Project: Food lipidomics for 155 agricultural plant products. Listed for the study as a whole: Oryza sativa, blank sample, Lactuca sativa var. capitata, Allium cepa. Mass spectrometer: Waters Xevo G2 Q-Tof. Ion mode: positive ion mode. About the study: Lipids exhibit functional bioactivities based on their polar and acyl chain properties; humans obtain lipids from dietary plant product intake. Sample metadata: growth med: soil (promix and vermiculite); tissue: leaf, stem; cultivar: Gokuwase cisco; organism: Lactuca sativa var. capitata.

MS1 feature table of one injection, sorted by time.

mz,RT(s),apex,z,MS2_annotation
203.0531,14,2.9e3,-,
381.0801,14,2.4e3,-,
219.0265,15,4.9e3,-,
600.2097,15,6.3e3,-,
621.1376,15,2.0e3,-,
413.1204,16,2.7e3,-,
156.0410,16,1.7e3,-,
601.2096,16,2.2e3,1,
259.0201,18,2.4e3,-,
291.0474,18,5.1e3,-,
409.1628,19,1.9e3,-,
621.1411,19,5.0e3,-,
197.1170,20,2.5e3,-,
202.1220,20,8.0e3,1,
225.1490,22,2.9e3,-,
179.1431,24,1.6e3,-,
199.1330,27,3.6e3,-,
181.1212,28,4.4e3,-,
193.1219,32,2.5e3,-,
225.1958,37,1.8e3,-,
213.1485,42,2.7e3,-,
181.1216,44,1.6e3,-,
269.2041,46,2.3e3,-,
269.1989,47,1.7e3,-,
299.0910,47,3.1e3,-,
268.1897,48,2.4e3,-,
267.1849,48,4.8e3,-,
227.1640,53,8.0e3,1,
181.1222,55,3.2e3,-,
293.2106,55,2.6e3,-,
599.4110,69,2.4e3,1,
316.2826,76,3.8e3,-,
301.1404,76,2.6e3,1,
149.0234,78,1.1e5,1,
279.1593,78,3.5e4,1,C16H23O4+
205.0860,78,2.4e4,1,C12H13O3+
209.0811,78,1.5e4,1,
265.1435,78,1.2e4,1,C15H21O4+
191.0710,78,5.9e3,-,
167.0339,78,5.8e3,1,
251.1293,78,3.5e3,-,
518.3239,84,1.7e3,-,
999.5611,85,1.7e3,2,
999.8096,86,2.5e3,-,
410.2784,90,2.3e3,-,
318.2996,90,4.6e3,-,
409.2737,91,7.1e3,-,
995.8104,94,1.6e3,-,
354.2737,94,2.1e3,1,
353.2686,95,1.1e4,1,
532.3488,95,5.6e3,-,
537.3033,96,3.9e3,1,
261.2187,96,1.7e3,-,
583.4155,96,4.5e3,-,
584.4198,99,2.1e3,-,
521.3430,102,1.8e3,1,
520.3407,102,5.4e3,-,
409.2729,102,3.7e3,1,
618.4300,103,3.1e3,-,
601.4248,104,2.0e3,-,
504.3239,108,3.0e4,1,
487.2979,108,1.5e4,1,
545.3530,108,4.0e3,-,
518.3420,108,1.8e3,-,
228.2319,110,3.3e3,1,
995.8104,110,2.5e4,2,
995.5583,110,2.1e4,2,
995.3086,110,1.2e4,-,
1326.7469,110,2.9e3,3,
999.3183,111,1.9e3,2,
618.4284,113,2.9e3,-,
496.3395,114,5.6e3,1,
618.4200,115,2.4e3,-,
601.4306,116,1.8e3,1,
991.8107,117,2.2e4,2,
991.5614,117,1.8e4,2,
991.3103,117,9.4e3,-,
1321.4146,117,3.3e3,3,
393.2781,118,2.6e3,1,
353.2682,119,1.6e4,1,
335.2572,119,1.7e3,-,
375.2616,120,1.1e4,-,
261.2213,120,6.0e3,-,
370.2957,120,2.8e3,1,
376.2701,120,2.3e3,-,
393.2714,120,2.1e3,-,
702.4684,120,1.7e3,-,
619.4319,122,1.5e4,1,
618.4254,122,1.3e4,-,
686.4468,124,1.7e3,-,
336.3242,125,3.0e3,1,
285.2196,125,2.2e3,-,
812.5072,125,1.7e3,-,
259.2050,125,2.5e3,1,
700.4525,126,2.0e3,-,
352.3184,129,4.6e3,1,
566.3787,130,1.4e5,1,
383.3139,130,9.9e3,1,
263.2390,133,2.8e3,-,
355.2844,134,2.8e3,-,
704.4826,134,4.4e3,1,
315.2519,137,5.1e4,1,C18H35O4+
263.2361,137,1.4e4,1,
355.2819,137,1.1e4,1,
337.2721,137,6.8e3,1,
377.2643,137,6.6e3,-,
241.1800,137,4.6e3,-,
372.3100,137,4.5e3,1,
259.1915,137,4.4e3,-,
245.2263,137,4.3e3,1,
662.4384,137,3.0e3,1,
301.2363,138,3.1e3,1,
815.5180,138,2.2e3,-,
1155.6587,139,5.9e3,-,
814.5220,139,5.1e3,1,
1154.6585,139,3.9e3,-,
593.2755,139,1.7e3,-,
726.4764,139,5.9e3,1,
731.4293,140,3.4e3,-,
800.5050,140,2.3e3,1,
772.4758,140,5.6e3,1,
646.4553,140,2.9e3,1,
678.4290,141,1.8e3,-,
702.4673,141,6.2e3,-,
619.4265,141,2.1e3,-,
256.2629,141,1.3e4,1,
619.4336,141,2.3e3,-,
826.5192,143,7.1e3,1,
660.4220,143,3.1e3,1,
784.4732,146,7.7e3,1,
680.4837,146,3.0e3,1,
790.5172,148,3.0e3,-,
639.4367,148,2.0e3,-,
331.2835,149,7.6e3,-,
313.2725,149,5.4e3,-,
1149.3228,149,5.3e3,3,
748.4749,150,7.1e3,1,
600.4145,153,8.1e4,-,
602.4256,153,6.3e4,1,
583.4119,153,4.9e4,1,
565.4008,153,1.8e4,1,
181.1227,153,5.1e3,1,
599.4081,153,4.5e3,-,
678.4659,153,4.4e3,1,
636.4210,154,4.3e3,1,
757.4620,154,3.0e3,1,
840.5372,154,2.4e3,1,
828.5353,156,1.9e4,1,
786.4889,157,2.7e4,1,
1077.2262,157,3.1e3,1,
1077.8913,157,1.6e3,-,
282.2210,160,1.6e4,-,
601.4219,162,4.0e5,1,C40H57O4+
491.3511,162,3.2e3,1,
509.3611,162,1.9e3,-,
986.6025,163,3.4e3,1,
1072.5602,163,2.6e3,-,
804.5368,165,1.1e4,1,
800.5059,166,5.7e3,1,
842.5507,166,4.0e3,1,
762.4906,168,2.7e4,1,
284.2944,168,1.6e4,1,
1071.9000,170,3.2e3,1,
1072.2335,170,3.1e3,1,
311.2366,170,2.6e3,-,
1072.5725,170,2.4e3,-,
228.1947,171,2.9e3,-,
433.7933,173,2.5e3,-,
970.6114,173,1.9e3,-,
221.1549,173,1.7e3,-,
848.5811,174,4.9e3,1,
1066.2447,174,1.7e3,-,
1066.5726,175,5.9e3,-,
1066.9046,175,3.8e3,-,
806.5409,176,6.4e3,1,
818.5535,176,3.2e3,1,
829.5119,176,2.4e3,-,
824.5532,177,1.6e4,1,
776.5107,177,9.6e3,1,
611.4673,177,8.4e3,1,
808.5552,177,7.2e3,-,
627.4615,177,1.9e3,-,
773.5195,178,7.8e3,1,
789.5161,178,3.0e3,-,
814.5269,178,2.0e3,1,
813.5135,179,3.5e3,-,
603.4313,182,8.7e3,1,
441.7964,182,2.5e3,2,
434.8042,183,4.7e3,2,
433.7946,183,2.6e3,-,
585.4294,184,2.8e4,1,
584.4217,184,1.4e4,-,
851.5991,184,7.6e3,-,
442.8010,184,3.1e3,2,
587.4498,184,1.7e3,-,
808.5526,186,1.7e4,1,
413.7836,186,2.1e3,2,
351.2683,186,1.7e3,2,
391.2837,188,6.1e4,1,
149.0236,188,1.6e4,1,
